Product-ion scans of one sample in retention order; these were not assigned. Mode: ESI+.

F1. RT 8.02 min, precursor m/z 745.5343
mz,intensity
743.5035,100
561.4079,43
743.4064,40
314.2800,25
478.2448,25
567.7918,24
712.5404,23
286.9527,23
551.3840,22
713.8373,22
243.9500,21
335.2894,21
741.5107,21
200.9574,21

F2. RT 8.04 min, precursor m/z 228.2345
mz,intensity
228.2313,100
145.9277,9
210.2176,9
212.1310,5
141.9602,5
186.9508,5
203.8787,5
121.0998,5
146.9622,5
97.0823,5
163.9408,5
130.9559,4
170.0685,4
168.9490,4

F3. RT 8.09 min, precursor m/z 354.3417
mz,intensity
337.3099,100
319.2982,25
309.3142,23
338.3174,22
320.2998,15
111.1120,12
141.1256,9
235.2424,9
125.1323,8
207.1707,8
139.1434,8
321.3083,7
313.2892,7
154.1643,7

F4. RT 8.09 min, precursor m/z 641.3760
mz,intensity
641.3684,100
639.4070,29
424.9059,11
638.4352,10
327.9293,9
243.9383,8
409.7285,8
220.9301,8
148.0675,8
195.0675,8
271.1457,8
322.1057,7
376.3139,7
287.8713,7

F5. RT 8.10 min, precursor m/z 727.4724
mz,intensity
376.3176,100
377.3169,16
478.2395,10
713.5295,9
439.9334,8
677.4893,7
350.1981,7
360.8067,6
601.9166,6
143.0776,6
347.2210,6
153.0912,6
147.1124,6
183.1142,6

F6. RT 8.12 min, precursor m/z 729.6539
mz,intensity
376.3150,100
727.4529,44
377.3191,37
378.3288,23
727.3736,18
650.3191,13
726.3636,12
226.9541,10
677.5497,9
217.2405,9
336.9206,9
235.1343,9
656.4291,9
659.5026,9

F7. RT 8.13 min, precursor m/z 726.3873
mz,intensity
376.3156,100
377.3231,14
370.3843,11
431.0150,11
460.7794,10
404.2467,9
367.9292,9
376.8821,9
249.2541,9
135.1111,8
226.9506,8
722.4958,8
570.1373,8
335.2677,8

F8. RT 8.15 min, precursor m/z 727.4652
mz,intensity
376.3160,100
377.3219,25
727.4576,23
725.4908,7
191.1478,7
174.9439,6
207.1288,5
692.8981,5
690.4012,5
301.1774,5
299.1980,5
379.2272,5
273.2235,5
217.0968,4

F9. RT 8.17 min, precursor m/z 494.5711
mz,intensity
288.9190,100
286.2186,77
335.1259,68
298.2730,64
276.9276,62
476.3888,60
220.9361,59
477.4276,58
471.2621,56
278.1943,55
345.1911,55
358.0742,55
491.2485,55
456.2793,53

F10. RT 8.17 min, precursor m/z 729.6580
mz,intensity
376.3163,100
727.4509,22
377.3208,21
378.3220,12
226.9506,9
713.5338,8
158.9604,8
179.1096,7
350.0486,7
427.3540,7
167.0893,6
709.4474,6
384.0334,6
566.9250,5

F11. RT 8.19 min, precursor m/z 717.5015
mz,intensity
715.4749,100
699.4757,67
700.4971,30
226.9412,29
363.2635,26
376.3255,25
713.4687,25
435.9546,23
350.1227,23
205.1570,23
331.1550,21
697.5269,20
508.2962,20
567.9011,20

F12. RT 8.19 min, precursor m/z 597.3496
mz,intensity
595.3826,100
230.0651,48
561.3180,48
559.4474,45
278.0778,44
158.9578,43
374.8062,43
393.9526,43
564.8318,43
193.0872,41
215.0693,41
259.0935,40
449.2656,40
121.0977,39

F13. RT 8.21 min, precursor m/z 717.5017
mz,intensity
715.4761,100
699.4810,44
533.3853,40
226.9525,36
515.3656,34
272.0826,33
714.4469,31
700.4857,29
377.3182,28
140.9612,26
154.0426,26
436.3070,26
515.9160,26
310.1053,24

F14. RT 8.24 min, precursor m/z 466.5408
mz,intensity
463.7684,100
463.2796,84
159.0829,65
259.1570,64
422.7036,60
188.9989,58
464.8126,58
451.2877,54
149.0469,53
253.8656,51
388.2209,50
265.9716,49
301.1699,48
464.2747,48

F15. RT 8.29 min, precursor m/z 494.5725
mz,intensity
492.2363,100
264.8596,52
334.2732,51
115.0725,48
270.3120,48
409.9285,48
492.1977,47
244.0960,46
446.2875,46
164.1154,44
388.9472,44
426.3333,44
406.9519,43
435.1898,43

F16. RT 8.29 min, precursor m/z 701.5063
mz,intensity
226.9516,100
699.4761,68
430.9058,67
597.3099,67
699.5671,55
158.9651,50
424.2277,50
181.0965,49
294.9372,48
509.1890,48
491.3076,47
430.9609,46
441.9212,46
564.8076,45

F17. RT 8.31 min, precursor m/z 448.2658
mz,intensity
406.1089,100
422.2215,64
378.7195,50
362.1490,50
404.1044,48
135.0787,46
217.0762,43
376.3258,43
348.6790,42
351.8751,42
416.2961,42
110.1057,40
226.9450,38
328.1735,38

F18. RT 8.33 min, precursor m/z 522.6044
mz,intensity
504.3523,100
520.3177,98
506.3626,72
334.1089,70
251.0130,65
264.2505,65
505.3196,64
384.9374,60
485.2990,59
156.1319,57
230.9287,57
485.0754,57
520.3732,56
501.3544,54

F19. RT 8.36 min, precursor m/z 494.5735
mz,intensity
362.9202,100
203.1323,84
463.2779,70
226.9521,67
319.6627,62
91.0546,61
242.2820,59
270.9845,57
290.9280,57
242.1845,55
252.1850,55
288.9234,55
214.9234,53
447.5039,53

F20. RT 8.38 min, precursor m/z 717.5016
mz,intensity
717.4941,100
715.4752,30
699.4828,12
715.3676,3
531.3569,3
533.3677,3
515.3776,3
700.4868,3
714.9515,3
172.1180,3
384.2877,2
469.9431,2
714.3555,2
457.2585,2

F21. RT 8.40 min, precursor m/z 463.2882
mz,intensity
461.3256,100
463.2892,55
204.1041,41
267.8490,37
393.2034,29
363.1583,28
461.1460,28
207.1294,27
461.2893,26
264.1970,25
286.3100,25
321.7594,25
348.2900,25
436.4837,25

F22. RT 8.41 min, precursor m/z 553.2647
mz,intensity
551.3589,100
419.1777,29
210.1160,22
398.9345,19
301.1606,18
543.8630,18
200.1002,18
292.1825,17
312.6808,17
330.9237,17
383.2228,17
551.5113,17
158.9655,16
293.1291,16

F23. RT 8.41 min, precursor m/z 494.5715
mz,intensity
494.5644,100
242.1900,11
231.0567,10
226.9605,9
185.0366,8
150.0945,8
270.3136,8
288.9222,7
434.9708,7
232.0531,7
465.1139,7
242.2824,6
467.7877,6
362.9607,6

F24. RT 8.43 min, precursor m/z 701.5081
mz,intensity
173.0834,100
226.9517,95
430.9159,88
699.4666,76
370.2425,72
580.3478,64
669.5065,61
193.1176,60
362.9449,60
699.3962,60
411.2193,59
543.4166,59
498.9113,57
186.9690,55

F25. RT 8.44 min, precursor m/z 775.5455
mz,intensity
551.2799,100
772.5151,64
772.4714,57
602.4473,55
495.2591,50
771.4968,50
601.3793,48
771.5451,48
440.3429,47
285.2400,43
773.4747,41
535.7328,38
233.1090,35
466.7113,35

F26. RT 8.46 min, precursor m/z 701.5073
mz,intensity
226.9491,100
699.4724,76
362.9195,50
634.8698,50
430.9143,42
498.8949,41
669.5427,39
554.2383,38
564.8076,38
679.4362,37
155.0646,36
675.4473,36
294.9474,35
220.1838,35

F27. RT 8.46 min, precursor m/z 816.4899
mz,intensity
442.2693,100
813.5227,96
748.4120,86
543.2822,84
747.4104,82
799.4732,78
758.3655,74
421.2608,64
679.3998,64
813.4476,64
784.3173,62
229.1541,61
678.4197,58
474.2096,57

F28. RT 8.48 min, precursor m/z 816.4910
mz,intensity
816.4802,100
525.2711,7
543.2952,7
813.5410,6
746.5251,5
814.4645,5
226.9460,5
374.8787,5
814.4291,5
205.0597,4
473.2084,4
611.8624,4
310.9189,4
427.2363,4

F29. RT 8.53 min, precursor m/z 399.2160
mz,intensity
399.2117,100
397.2252,5
150.1281,3
379.3223,3
151.0929,3
361.7366,3
332.1520,3
343.0827,3
255.0982,3
396.7547,3
366.3506,3
269.8522,3
335.2643,3
388.2024,3

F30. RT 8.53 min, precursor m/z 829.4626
mz,intensity
829.4512,100
747.4263,46
748.4247,18
783.4053,17
399.2027,13
463.2054,13
694.4084,13
794.4927,12
785.4038,11
633.3791,10
158.9666,10
696.8441,9
253.0962,9
692.8830,9

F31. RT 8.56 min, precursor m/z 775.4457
mz,intensity
399.2099,100
400.2136,32
401.2074,16
772.5461,7
771.5355,6
226.9530,3
772.4731,3
772.4923,3
773.5328,2
209.1274,2
519.3679,2
243.0993,2
292.2537,2
398.3103,2

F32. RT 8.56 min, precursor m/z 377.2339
mz,intensity
156.1365,100
375.2560,10
84.0280,9
151.0978,9
205.0688,8
375.1263,8
185.0527,8
275.1517,8
158.9629,8
157.1384,7
262.9169,7
293.8517,6

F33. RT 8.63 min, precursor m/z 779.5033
mz,intensity
551.2776,100
601.4474,55
226.9486,47
285.2469,46
552.2892,46
777.4995,38
313.2679,37
619.4642,33
776.4552,32
627.4078,30
425.1956,29
628.4055,29
480.3708,27
493.3699,25

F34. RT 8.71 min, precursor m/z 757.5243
mz,intensity
285.2402,100
577.4432,66
275.1979,55
559.4320,37
367.2506,26
578.4456,23
560.4316,21
286.2451,21
368.2508,14
131.0844,13
211.2081,12
595.4492,11
257.1881,11
291.1864,10

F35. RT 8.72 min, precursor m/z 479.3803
mz,intensity
479.3737,100
393.8341,23
477.2766,23
411.7564,20
218.2361,20
160.1192,19
436.1956,19
459.2853,17
177.1057,17
235.1282,17
477.1619,17
384.1423,16
476.7683,16
206.9770,16

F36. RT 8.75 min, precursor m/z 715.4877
mz,intensity
531.3685,100
226.9495,81
700.4857,75
139.0799,69
176.8553,66
562.8475,66
220.9321,65
283.2531,61
644.2989,60
200.0016,58
321.1772,53
346.9128,53
507.2831,53
171.1061,52

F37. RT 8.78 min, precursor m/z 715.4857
mz,intensity
531.3631,100
533.3989,97
699.4680,92
136.1145,84
294.0728,77
345.1827,72
555.0206,72
135.1132,70
362.1030,70
533.3609,70
694.5134,70
508.8743,67
561.4490,67
492.3931,66

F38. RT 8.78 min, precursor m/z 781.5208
mz,intensity
779.4900,100
716.4410,59
301.2114,50
777.4922,50
365.2267,49
238.9181,48
226.9448,44
525.2891,44
397.2296,39
179.0984,38
567.8574,37
262.0746,36
301.1769,36
553.2968,36

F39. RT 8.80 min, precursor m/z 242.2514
mz,intensity
224.2314,100
95.0785,98
158.9522,90
107.9648,87
183.0889,87

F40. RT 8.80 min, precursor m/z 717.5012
mz,intensity
715.4784,100
714.4597,52
715.4255,43
430.9226,42
531.3682,39
491.1785,37
563.4069,34
152.1142,34
376.2281,32
226.9444,32
302.2101,32
515.3913,32
264.1953,30
431.3318,30

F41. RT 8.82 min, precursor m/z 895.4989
mz,intensity
458.2361,100
146.0626,88
182.0351,67
270.9894,61
135.0508,60
893.4752,60
213.0539,56
486.9190,56
708.3065,54
226.9495,53
483.1580,51
752.4301,51
164.9987,50
301.2012,48

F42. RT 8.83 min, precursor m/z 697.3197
mz,intensity
398.2647,100
399.2700,41
148.0730,28
366.2408,20
368.2594,19
260.1968,18
397.2567,17
276.1942,16
370.2694,14
433.2367,14
434.2413,14
382.2276,12
418.2066,11
692.9131,11

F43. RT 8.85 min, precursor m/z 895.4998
mz,intensity
811.5374,100
893.4898,78
226.9571,74
200.0486,71
147.0464,70
158.9683,67
279.1899,66
296.9910,62
733.1183,61
370.2415,59
738.9338,59
875.4818,59
218.0503,57
502.3977,57

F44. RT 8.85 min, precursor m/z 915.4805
mz,intensity
643.2932,100
895.5060,98
480.2174,94
913.5300,94
430.9518,91
479.2383,89
505.2614,89
226.9492,87
329.1722,87
325.1833,85
419.1996,85
366.2274,81
382.3021,81
522.6016,81

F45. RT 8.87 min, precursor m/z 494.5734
mz,intensity
492.2626,100
492.5381,38
491.2692,36
242.2835,30
226.9484,23
419.3175,20
491.1829,20
461.2821,20
362.9380,19
288.9140,18
314.0709,18
492.5866,18
430.9144,17
453.7936,15

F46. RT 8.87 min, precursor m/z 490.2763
mz,intensity
486.7949,100
240.2702,65
487.3275,63
156.9461,60
371.1150,60
351.1389,57
270.3188,56
288.9220,56
353.1633,56
460.2141,56
488.3180,56
196.0154,52
360.2074,52
139.0745,51

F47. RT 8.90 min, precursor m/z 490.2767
mz,intensity
215.0396,100
419.2081,93
318.1550,91
467.2867,91
378.8119,85
158.9624,84
481.3787,80
353.9160,78
459.1820,76
261.1281,73
449.7035,73
195.1305,71
288.9189,71
484.3220,67

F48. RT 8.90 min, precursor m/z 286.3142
mz,intensity
257.1584,100
220.9321,89
144.1024,86
141.9578,84
206.0870,73
171.8692,71
223.1349,71
268.3170,70
268.9857,68
240.7490,63
284.3004,59

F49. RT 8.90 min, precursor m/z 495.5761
mz,intensity
270.3105,100
492.2656,91
242.2816,50
266.1695,46
349.1639,45
493.2704,44
252.9752,44
213.0276,42
289.1682,39
377.2137,38
476.5219,37
288.9140,35
271.3280,35
464.9019,35

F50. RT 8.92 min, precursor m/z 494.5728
mz,intensity
492.2611,100
288.9186,44
491.2715,44
490.2756,38
361.8912,26
270.3162,25
428.5223,25
140.0648,24
288.1100,24
369.1591,24
426.0743,24
492.5670,23
241.1323,23
373.2007,23

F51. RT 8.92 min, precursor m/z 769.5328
mz,intensity
226.9477,100
588.4729,78
430.9104,75
605.4752,74
275.2049,70
767.5114,68
751.5165,65
702.8400,58
749.5066,56
397.8410,55
642.1823,54
491.2767,49
285.2490,48
225.2540,45

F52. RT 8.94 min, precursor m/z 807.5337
mz,intensity
807.5240,100
497.3072,12
158.9644,11
226.9479,11
551.2855,11
805.5009,9
333.2012,8
362.9862,7
636.4102,6
776.4498,6
334.2295,6
362.9180,6
552.2953,6
129.9966,6

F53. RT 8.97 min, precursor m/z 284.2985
mz,intensity
116.1051,100
239.1517,97
90.9764,73
268.2939,73
207.0795,69
223.1288,68
193.8425,65
172.9458,61
125.0919,60
200.1951,60
112.1405,59
117.1483,59
118.9735,59
91.1113,55

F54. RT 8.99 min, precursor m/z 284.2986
mz,intensity
268.2975,100
59.9092,97
223.9712,97
121.1063,93
265.1154,93
200.2009,86
144.1359,82
206.9366,81
282.2766,77
181.1579,75
242.0727,75
275.0454,75
149.1344,72
152.1807,72

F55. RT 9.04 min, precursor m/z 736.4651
mz,intensity
480.2462,100
481.2484,70
482.2450,50
733.4440,38
734.4310,37
260.0895,29
733.3970,27
436.0812,27
554.8313,27
187.0606,26
158.9620,24
199.9750,24
261.2206,24
573.3925,24

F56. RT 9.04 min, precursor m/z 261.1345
mz,intensity
259.2776,100
259.0776,60
207.8301,51
224.1999,45
259.1148,42

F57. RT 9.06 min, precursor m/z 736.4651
mz,intensity
480.2480,100
734.4427,62
733.4424,44
226.9476,43
481.2475,41
482.2453,30
244.1673,18
490.2929,16
700.4668,16
698.4192,14
733.5483,14
263.2002,14
156.1320,13
494.0284,12

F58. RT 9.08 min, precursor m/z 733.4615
mz,intensity
480.2469,100
730.5229,49
729.4606,46
731.4321,41
482.2487,31
713.5464,27
480.3206,26
730.4698,26
288.9211,25
481.2523,25
699.8348,24
511.9047,23
257.0690,21
287.2557,21

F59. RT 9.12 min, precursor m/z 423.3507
mz,intensity
343.7599,100
341.6744,94
172.0517,72
377.1861,67
421.3379,61
331.1466,59
381.1042,58
405.2262,58
268.1601,55

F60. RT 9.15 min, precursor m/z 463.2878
mz,intensity
242.2839,100
185.0439,54
355.0023,54
134.1454,45
374.1311,45
357.3011,44
264.9174,43
393.2446,43
270.3145,41
430.7783,41
440.2065,40
177.1114,36
356.2900,36
459.6680,35

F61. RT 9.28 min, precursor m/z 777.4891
mz,intensity
226.9500,100
549.2607,73
775.4482,72
653.3827,58
466.5365,57
362.9227,50
693.3987,48
493.2296,46
707.4030,46
550.2672,42
332.8514,39
773.4974,39
506.2239,39
759.4611,39

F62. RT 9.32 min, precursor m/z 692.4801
mz,intensity
385.2431,100
689.4005,90
507.3794,79
288.9255,67
226.9444,66
477.0124,66
217.9444,64
492.8871,64
147.1163,63
331.8242,63
381.3024,61
253.1364,60
523.2011,60
625.4005,60

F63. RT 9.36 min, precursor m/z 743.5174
mz,intensity
743.5068,100
608.8830,6
741.4694,4
469.9219,4
226.9489,4
309.1074,3
561.8079,3
385.2287,3
90.9861,3
230.1463,3
176.0247,3
269.0513,3
303.1180,3
666.4203,3

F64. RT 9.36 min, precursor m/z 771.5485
mz,intensity
771.5375,100
769.5244,22
226.9505,22
430.9078,18
767.4963,10
535.2870,9
560.8788,9
176.9846,9
634.8776,9
160.1216,8
409.2759,8
288.9350,8
646.7905,8
158.9614,8

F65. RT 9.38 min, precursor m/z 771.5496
mz,intensity
226.9505,100
769.5215,91
498.8951,59
566.9010,56
634.8718,56
158.9647,48
227.9563,48
430.9123,43
651.4474,41
736.4615,40
215.1485,37
634.9266,36
293.2075,35
768.5020,34

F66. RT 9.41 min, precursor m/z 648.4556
mz,intensity
174.0109,100
183.0225,97
512.2130,97
346.7981,95
362.9342,86
362.2104,83
514.4091,81
534.3343,81
609.4055,81
73.0274,79
595.9638,79
516.7681,78
158.9631,76
174.0976,76

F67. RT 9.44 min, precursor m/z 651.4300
mz,intensity
649.4487,100
370.1875,93
648.4421,66
274.2113,56
290.2179,46
369.1738,40
649.4999,36
305.2286,33
304.2256,31
618.3845,28
445.0443,27
626.1995,27
519.3087,26
368.2424,26

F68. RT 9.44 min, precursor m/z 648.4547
mz,intensity
274.2126,100
370.1839,93
646.5130,59
93.0693,47
158.9653,47
262.9071,43
271.2664,43
290.2040,43
304.2256,42
335.8876,42
601.3245,42
645.4052,41
192.0929,41
363.1346,41

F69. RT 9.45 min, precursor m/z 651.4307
mz,intensity
370.1801,100
274.2136,58
304.2211,38
648.4544,27
649.4481,26
162.0859,20
371.1851,19
634.5008,15
275.2127,15
242.9219,12
396.2941,12
493.4096,11
586.1440,11
372.1851,11

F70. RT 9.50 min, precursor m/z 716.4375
mz,intensity
226.9518,100
362.9264,72
460.2129,62
432.2252,50
621.5264,50
648.4374,50
649.4846,47
320.2929,44
448.8607,44
615.3443,43
431.9163,42
434.2288,42
163.1506,41
492.5796,41

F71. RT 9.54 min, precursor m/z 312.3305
mz,intensity
260.1484,100
177.1674,88
130.1192,84
174.9517,77
310.3230,72
177.9338,67
292.7673,67

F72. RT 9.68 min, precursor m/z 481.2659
mz,intensity
478.2315,100
479.2739,67
479.2290,48
441.3035,46
140.0817,43
301.1469,39
243.2796,37
446.2552,36
342.2652,35
466.1621,35
363.1543,34
167.1770,34
354.2695,34
479.5570,33

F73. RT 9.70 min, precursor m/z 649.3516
mz,intensity
408.2497,100
376.1545,83
446.2402,36
226.9524,34
460.2250,26
158.9638,24
409.2527,23
445.2320,23
447.2356,23
377.1549,21
647.2679,21
646.3844,20
646.5027,20
260.2035,19

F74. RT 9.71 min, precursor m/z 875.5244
mz,intensity
807.5223,100
808.5314,41
466.5250,27
809.5347,27
493.1987,17
875.5127,12
871.5148,11
735.3757,11
810.5401,11
320.8563,10
336.8479,10
829.5174,10
873.0725,10
226.9503,10

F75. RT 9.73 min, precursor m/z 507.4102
mz,intensity
507.4027,100
189.0925,72
258.1175,67
312.8812,67
441.2737,67
178.0695,66
417.2515,66
437.2373,65
108.0873,61
438.2477,51
236.2314,49
256.2949,49
243.1180,48
368.9955,48

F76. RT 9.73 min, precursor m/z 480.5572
mz,intensity
478.2295,100
411.2360,38
441.2921,38
460.3741,33
276.9507,30
297.1637,30
242.2808,29
283.1994,25
290.2802,25
255.1364,25
230.2374,24
363.7952,23
478.5284,23
226.9483,23

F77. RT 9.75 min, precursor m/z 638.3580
mz,intensity
226.9465,100
461.2292,97
610.3563,81
463.2403,74
187.0206,65
517.2528,65
617.4240,65
611.3624,54
462.2418,52
362.9208,50
476.2557,50
447.2144,49
164.0720,48
447.2509,48

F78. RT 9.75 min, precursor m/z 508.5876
mz,intensity
226.9659,100
122.0654,92
254.1418,92
441.0848,92
505.3183,92
184.8873,87
262.1393,87
492.5349,87
117.0947,85
311.1965,85
396.8633,83
155.0621,79
493.5734,79
422.2132,77

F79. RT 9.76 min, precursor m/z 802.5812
mz,intensity
762.4780,100
799.5651,67
313.2755,62
226.9545,61
588.4850,59
799.4608,56
495.2950,52
687.7310,50
350.9459,49
270.1952,46
239.9562,44
409.3323,44
761.4833,44
451.2078,43

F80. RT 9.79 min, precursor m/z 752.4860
mz,intensity
752.4751,100
749.4862,13
563.3544,13
456.8416,10
704.4368,10
750.4817,9
537.3343,8
538.3440,8
733.5339,8
623.3811,8
216.1400,7
218.1358,7
243.9540,6
749.5582,6

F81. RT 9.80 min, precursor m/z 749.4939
mz,intensity
216.1397,100
563.3533,41
537.3495,27
220.9384,23
217.1457,19
538.3445,19
746.8375,18
218.1405,17
160.0819,16
439.2690,16
747.8519,15
683.4404,14
380.2484,13
612.8898,13

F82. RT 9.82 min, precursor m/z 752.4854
mz,intensity
752.4778,100
563.3523,18
750.5607,16
537.3389,15
601.1840,10
731.5222,10
750.4858,8
226.9521,8
511.2451,8
465.2129,8
165.0939,8
217.1411,8
364.2664,8
750.4028,8

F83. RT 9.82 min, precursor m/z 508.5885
mz,intensity
508.5830,100
256.2983,14
122.0658,13
451.8139,12
263.8636,11
240.2622,10
441.2669,10
172.1753,9
484.1882,9
424.7415,9
439.1987,9
366.7283,8
391.1968,8
499.8537,8

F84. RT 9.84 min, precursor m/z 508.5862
mz,intensity
506.5656,100
306.8934,70
361.8010,62
434.3190,60
499.3883,58
256.3076,57
282.0918,55
358.2624,55
499.8510,52
499.3483,51
215.9577,49
302.1732,49
383.3822,49
492.5285,49

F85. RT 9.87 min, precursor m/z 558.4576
mz,intensity
555.3088,100
282.9548,97
554.8530,91
369.2515,81
352.8954,76
372.2330,75
527.8616,73
556.3244,72
240.8885,67
306.8340,66
529.3030,64
280.1861,61
424.8921,61
471.2329,58

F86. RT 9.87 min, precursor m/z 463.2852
mz,intensity
463.2865,100
242.2815,50
389.2108,40
226.9512,39
409.2982,37
448.1317,37
397.2384,36
415.2575,35
214.1160,32
461.1300,32
461.2540,32
216.0922,30
389.1715,30
360.3297,29

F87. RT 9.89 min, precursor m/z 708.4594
mz,intensity
708.4489,100
519.3302,26
493.3140,23
216.1428,19
465.2207,13
520.3304,8
552.3337,8
247.1189,7
400.1634,7
636.9084,7
437.9726,7
569.3584,7
662.3734,7
378.9330,7

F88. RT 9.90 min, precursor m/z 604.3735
mz,intensity
576.3659,100
461.2339,96
447.2810,73
601.3558,67
517.2585,61
602.4753,58
518.2686,56
433.1953,54
463.2594,53
209.1158,49
447.2231,49
158.9704,46
145.1008,45
523.5947,45

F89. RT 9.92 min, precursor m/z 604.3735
mz,intensity
604.3661,100
475.2469,16
461.2368,11
517.2601,9
586.3538,7
447.2455,6
462.2358,6
416.7564,6
265.9612,6
577.3737,6
382.2265,6
444.2397,5
158.9607,5
576.3613,5

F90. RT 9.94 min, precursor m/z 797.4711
mz,intensity
797.4601,100
761.4818,52
762.4843,20
533.2745,6
763.4866,5
469.2785,3
285.2395,2
534.2802,2
477.2454,1
315.1925,1
467.2612,1
559.4373,1
317.2049,1
743.4732,1

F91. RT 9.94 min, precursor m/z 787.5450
mz,intensity
285.2385,100
313.2733,36
559.4366,34
515.3408,33
785.5409,31
577.4429,29
385.2062,28
560.4232,27
257.1050,25
466.5428,25
769.5150,25
179.1416,24
161.1360,23
664.2861,22

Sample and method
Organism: Cyanobacteria
MS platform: maXis
Preparation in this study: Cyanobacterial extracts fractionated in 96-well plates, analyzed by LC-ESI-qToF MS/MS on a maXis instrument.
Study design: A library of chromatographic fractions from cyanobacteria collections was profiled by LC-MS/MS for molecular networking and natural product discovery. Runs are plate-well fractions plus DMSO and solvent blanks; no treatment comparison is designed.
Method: LC-ESI-qToF MS/MS, maXis
Dataset: Cyanobacteria
